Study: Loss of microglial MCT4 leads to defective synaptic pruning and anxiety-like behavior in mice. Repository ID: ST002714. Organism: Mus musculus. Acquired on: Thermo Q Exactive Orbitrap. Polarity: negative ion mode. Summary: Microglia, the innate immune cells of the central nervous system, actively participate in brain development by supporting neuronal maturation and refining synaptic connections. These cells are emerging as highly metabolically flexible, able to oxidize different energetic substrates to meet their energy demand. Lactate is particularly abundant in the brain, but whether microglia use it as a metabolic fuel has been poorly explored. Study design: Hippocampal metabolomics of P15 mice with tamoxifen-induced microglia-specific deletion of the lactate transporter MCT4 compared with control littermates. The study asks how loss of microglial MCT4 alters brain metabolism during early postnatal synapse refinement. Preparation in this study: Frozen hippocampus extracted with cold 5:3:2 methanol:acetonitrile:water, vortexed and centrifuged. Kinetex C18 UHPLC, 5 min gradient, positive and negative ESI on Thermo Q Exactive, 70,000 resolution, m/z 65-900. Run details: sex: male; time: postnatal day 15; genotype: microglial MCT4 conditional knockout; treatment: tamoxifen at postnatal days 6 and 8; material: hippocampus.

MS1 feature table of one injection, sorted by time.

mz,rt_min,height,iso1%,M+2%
227.004,4.17,4.2e3,-,-
145.061,4.17,3.9e3,-,-
233.923,4.17,3.6e3,-,-
201.076,4.17,3.2e3,-,-
145.051,4.18,1.3e4,-,-
138.909,4.18,9.5e3,-,-
146.071,4.18,6.2e3,-,-
274.906,4.18,5.4e3,-,-
177.077,4.18,4.0e3,-,-
178.972,4.19,3.2e4,-,-
118.950,4.19,1.0e4,-,-
369.021,4.19,4.5e3,-,-
113.987,4.19,1.3e4,-,-
196.928,4.19,1.2e4,-,-
184.915,4.19,6.6e3,-,-
278.931,4.19,6.2e3,-,-
138.997,4.19,5.3e3,-,-
258.942,4.19,4.9e3,-,-
158.897,4.19,3.5e3,-,-
192.077,4.19,3.1e3,-,-
166.993,4.20,4.1e4,-,-
181.008,4.20,2.5e4,-,-
209.003,4.20,1.2e4,-,-
142.995,4.20,1.0e4,-,-
223.019,4.20,8.1e3,-,-
146.965,4.20,8.1e3,-,-
147.066,4.20,7.9e3,-,-
116.971,4.20,7.1e3,-,-
143.020,4.20,6.4e3,-,-
164.977,4.20,5.6e3,-,-
207.998,4.20,5.3e3,-,-
200.910,4.20,5.3e3,-,-
244.874,4.20,4.5e3,-,-
260.975,4.20,4.5e3,-,-
234.980,4.20,4.2e3,-,-
130.094,4.20,3.3e3,-,-
322.948,4.20,3.0e3,-,-
218.949,4.21,3.0e4,-,-
164.963,4.21,1.4e4,-,-
122.966,4.21,1.2e4,-,-
128.979,4.21,1.0e4,-,-
102.955,4.21,9.9e3,-,-
206.897,4.21,9.2e3,-,-
150.961,4.21,8.6e3,-,-
220.913,4.21,8.1e3,-,-
168.972,4.21,7.8e3,-,-
186.938,4.21,7.3e3,-,-
270.942,4.21,7.2e3,-,-
177.982,4.21,6.3e3,-,-
246.959,4.21,5.2e3,-,-
222.926,4.21,4.3e3,-,-
198.931,4.21,3.9e3,-,-
180.925,4.21,3.5e3,-,-
189.888,4.21,3.4e3,-,-
264.916,4.21,3.1e3,-,-
162.959,4.22,4.2e4,-,-
142.019,4.22,3.0e4,-,-
184.949,4.22,2.7e4,-,-
228.931,4.22,1.7e4,-,-
200.944,4.22,1.2e4,-,-
178.978,4.22,1.1e4,-,-
244.970,4.22,7.6e3,-,-
256.926,4.22,5.9e3,-,-
178.876,4.22,5.4e3,-,-
180.951,4.22,3.4e3,-,-
272.958,4.22,3.4e3,-,-
152.977,4.23,4.9e4,-,-
164.956,4.23,4.2e4,-,-
190.954,4.23,3.5e4,-,-
254.961,4.23,3.3e4,-,-
204.970,4.23,3.0e4,-,-
156.954,4.23,2.4e4,-,-
188.938,4.23,2.1e4,-,-
198.965,4.23,2.0e4,-,-
232.965,4.23,1.9e4,-,-
194.988,4.23,1.5e4,-,-
168.027,4.23,1.5e4,-,-
178.902,4.23,1.3e4,-,-
246.981,4.23,1.1e4,-,-
200.954,4.23,1.0e4,-,-
230.955,4.23,7.9e3,-,-
264.854,4.23,5.7e3,-,-
224.915,4.23,5.5e3,-,-
141.010,4.23,5.1e3,-,-
236.921,4.23,5.1e3,-,-
220.965,4.23,5.0e3,-,-
262.927,4.23,4.9e3,-,-
314.927,4.23,4.9e3,-,-
262.976,4.23,4.5e3,-,-
230.880,4.23,4.3e3,-,-
256.957,4.23,4.3e3,-,-
286.937,4.23,4.3e3,-,-
189.077,4.23,4.1e3,-,-
187.061,4.23,4.0e3,-,-
241.944,4.23,3.6e3,-,-
294.903,4.23,3.4e3,-,-
100.984,4.24,7.7e4,-,-
214.939,4.24,1.7e4,-,-
144.922,4.24,1.2e4,-,-
184.874,4.24,8.5e3,-,-
